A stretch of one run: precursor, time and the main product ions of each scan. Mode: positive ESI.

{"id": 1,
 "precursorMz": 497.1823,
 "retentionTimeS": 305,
 "mz": [123.081,139.073,145.087,156.081,230.123,237.106,242.156,251.205,261.110,276.174,285.140,295.078,343.165,393.175,443.277,464.355,495.302,497.176],
 "intensity": [6.7,3.7,3.6,3.6,3.9,3.6,3.6,4.1,5.2,4.1,3.6,4.4,4.4,5.2,4.1,3.7,3.7,100.0]}

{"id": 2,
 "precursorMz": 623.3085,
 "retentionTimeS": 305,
 "mz": [105.071,131.086,134.082,135.079,143.107,171.096,195.043,213.140,245.076,249.095,294.873,307.189,487.330,526.377,544.984,608.379,621.283,623.300],
 "intensity": [10.0,8.0,8.4,8.0,8.8,8.8,10.0,10.8,8.4,9.2,10.0,8.4,8.4,10.0,9.2,9.2,8.8,100.0]}

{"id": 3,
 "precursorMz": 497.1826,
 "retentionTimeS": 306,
 "mz": [129.070,149.092,161.101,175.108,175.142,191.181,214.055,219.137,261.126,263.106,279.238,317.673,326.147,368.185,386.217,429.180,481.280,497.176],
 "intensity": [6.9,6.6,7.9,6.3,6.3,6.9,6.3,6.3,8.2,6.3,7.3,7.6,6.9,6.9,7.9,7.3,7.9,100.0]}

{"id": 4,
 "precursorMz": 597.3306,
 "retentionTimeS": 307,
 "mz": [110.034,125.098,153.090,165.052,181.051,194.070,231.190,259.151,261.149,267.150,333.206,340.207,365.152,407.191,416.235,429.271,499.369,595.346],
 "intensity": [17.4,21.5,21.5,20.7,17.4,18.2,17.4,20.7,22.3,17.4,19.0,19.8,19.8,18.2,19.0,18.2,18.2,100.0]}

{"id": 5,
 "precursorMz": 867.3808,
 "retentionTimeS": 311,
 "mz": [105.069,107.082,171.093,216.128,268.261,290.245,354.232,415.266,426.499,437.190,451.257,451.319,453.165,453.328,454.170,455.171,456.165,630.837],
 "intensity": [5.4,5.1,5.6,5.9,33.9,5.4,6.1,5.6,5.6,12.2,11.0,20.2,100.0,7.8,38.5,13.4,7.8,7.1]}

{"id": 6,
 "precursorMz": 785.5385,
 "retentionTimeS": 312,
 "mz": [268.262,269.265,371.325,372.328,373.329],
 "intensity": [100.0,15.5,93.8,25.2,4.1]}

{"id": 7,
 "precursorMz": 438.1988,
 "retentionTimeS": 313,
 "mz": [103.049,113.057,123.081,150.099,184.106,207.168,209.159,251.155,263.032,338.299,339.130,355.143,400.280,401.263,403.237,435.281,436.280,438.197],
 "intensity": [18.7,21.5,21.5,21.5,24.3,20.6,21.5,20.6,19.6,19.6,19.6,20.6,20.6,19.6,19.6,29.9,29.9,100.0]}

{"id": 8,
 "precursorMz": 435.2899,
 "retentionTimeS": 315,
 "mz": [119.081,120.087,121.040,125.094,147.067,155.070,185.993,220.098,224.068,257.174,259.215,275.118,309.219,315.152,415.208,417.274,418.286,433.250],
 "intensity": [52.5,49.2,100.0,37.3,40.7,37.3,47.5,39.0,44.1,37.3,39.0,40.7,37.3,40.7,66.1,79.7,37.3,45.8]}

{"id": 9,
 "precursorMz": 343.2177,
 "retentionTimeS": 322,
 "mz": [105.033,106.037,111.012,116.062,143.104,149.062,153.118,163.072,205.190,227.129,251.197,265.020,267.006,287.026,300.082,308.292,325.199,332.195],
 "intensity": [100.0,41.3,21.2,26.0,20.2,52.9,22.1,98.1,22.1,24.0,40.4,31.7,25.0,21.2,24.0,23.1,29.8,23.1]}

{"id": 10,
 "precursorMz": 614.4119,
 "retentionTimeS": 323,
 "mz": [105.032,121.098,222.014,245.136,252.265,264.270,282.277,283.279,297.162,300.288,301.291,302.291,337.099,389.094,425.260,449.263,460.273,612.263],
 "intensity": [7.5,7.8,8.8,10.7,9.7,11.9,85.9,21.0,7.2,100.0,9.4,7.5,14.1,8.8,7.2,8.5,9.7,8.1]}

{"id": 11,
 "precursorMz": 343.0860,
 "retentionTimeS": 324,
 "mz": [105.033,106.036,149.059,150.061,163.074,176.998,194.972,204.968,212.982,239.003,265.012,267.013,269.010,283.023,284.020,285.025,341.120,343.081],
 "intensity": [87.5,6.3,100.0,21.9,29.8,6.9,7.4,6.3,7.2,6.7,22.1,15.9,7.6,14.5,12.5,9.6,9.2,63.3]}

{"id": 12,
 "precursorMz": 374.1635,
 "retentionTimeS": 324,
 "mz": [105.033,106.036,115.087,121.093,129.944,149.059,150.062,150.090,200.135,229.039,244.097,255.223,268.260,293.244,300.079,315.128,341.246],
 "intensity": [37.2,3.7,3.5,3.9,3.9,100.0,14.0,3.4,3.5,3.2,3.2,4.0,5.9,3.2,3.7,3.0,3.7]}

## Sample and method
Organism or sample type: Homo sapiens
Mass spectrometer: maXis
Material: skin swab
Project: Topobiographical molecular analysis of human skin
